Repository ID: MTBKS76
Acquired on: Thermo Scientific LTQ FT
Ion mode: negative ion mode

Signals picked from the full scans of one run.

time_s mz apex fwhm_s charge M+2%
40 374.966 4.5e3 13 - -
40 504.107 3.5e3 13 - -
40 376.963 3.3e3 13 - -
40 747.413 2.9e3 13 1 -
53 364.893 2.6e3 106 - -
70 259.007 2.0e3 14 - -
72 432.972 3.4e3 14 - -
72 434.969 2.2e3 11 - -
72 562.112 2.2e3 11 - -
72 191.020 2.0e3 11 - -
78 649.367 3.2e3 253 - -
86 1189.718 2.0e3 13 1 -
86 332.973 1.9e3 16 - -
86 703.422 1.9e3 14 - -
86 460.117 1.9e3 13 - -
88 330.976 3.3e3 13 - -
91 304.113 2.3e3 250 - -
97 661.405 2.8e3 252 - -
102 207.060 4.3e3 250 1 -
113 834.364 2.2e3 209 - -
113 728.275 1.9e3 238 - -
115 592.052 4.5e3 233 - -
117 568.073 9.7e3 238 - -
117 590.055 6.5e3 236 - -
117 349.106 5.9e3 256 - -
120 478.061 3.1e3 250 - -
120 668.254 1.9e3 253 - -
123 248.961 2.4e3 204 - -
134 162.954 3.7e3 195 - -
136 394.108 1.6e4 243 1 -
136 699.338 6.0e3 29 1 -
136 587.351 5.7e3 18 1 -
136 805.315 5.0e3 18 1 59
136 697.214 5.0e3 244 - -
136 631.350 4.0e3 12 1 -
136 222.956 3.7e3 261 - -
136 1135.663 3.7e3 236 1 -
136 1099.686 3.6e3 241 1 -
136 835.358 3.3e3 238 - -
136 219.966 3.1e3 257 - -
